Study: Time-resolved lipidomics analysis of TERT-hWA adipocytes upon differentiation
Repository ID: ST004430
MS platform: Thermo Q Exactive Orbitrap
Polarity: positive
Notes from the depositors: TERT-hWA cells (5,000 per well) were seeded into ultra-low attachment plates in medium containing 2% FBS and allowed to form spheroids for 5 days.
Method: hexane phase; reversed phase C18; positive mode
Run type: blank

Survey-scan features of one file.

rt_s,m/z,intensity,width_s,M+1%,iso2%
1159,959.7922,1.1e5,14,-,-
1159,821.8461,8.9e4,11,-,-
1159,910.6681,8.5e4,11,-,-
1159,923.7846,8.2e4,14,-,-
1159,826.7778,8.0e4,11,-,-
1159,951.6405,7.4e4,11,-,-
1159,304.3000,6.1e4,97,-,-
1159,964.7845,5.8e4,116,-,-
1159,787.8424,5.4e4,43,-,-
1159,278.1316,4.7e4,43,-,-
1161,770.8517,1.4e5,760,-,-
1161,646.4597,7.2e4,27,-,-
1161,751.5629,6.2e4,170,-,-
1161,316.2121,5.1e4,212,-,-
1161,317.3051,4.8e4,41,-,-
1161,368.2920,4.5e4,16,-,-
1161,666.6878,4.3e4,41,-,-
1164,705.5828,1.3e5,22,47,-
1164,701.6327,9.7e4,16,-,-
1164,837.7694,9.0e4,16,-,-
1164,521.4567,7.1e4,16,-,-
1164,252.1808,6.3e4,591,-,-
1164,288.2252,5.8e4,97,-,-
1164,274.2015,5.0e4,564,-,-
1164,293.2099,4.8e4,81,-,-
1164,356.3890,4.7e4,572,-,-
1167,462.1471,7.1e4,175,-,-
1167,262.1653,6.2e4,653,-,-
1167,590.3969,5.1e4,35,-,-
1167,460.3065,4.6e4,38,-,-
1170,363.9301,7.8e4,842,-,-
1170,736.5441,5.1e4,124,-,-
1170,434.7808,5.0e4,373,-,-
1170,283.1902,4.3e4,81,-,-
1172,261.1312,6.0e4,576,-,-
1172,272.2224,4.7e4,40,-,-
1172,402.3581,4.4e4,19,-,-
1175,300.2900,1.3e5,1622,-,-
1175,789.6383,1.3e5,16,-,-
1175,495.8345,5.2e4,54,-,-
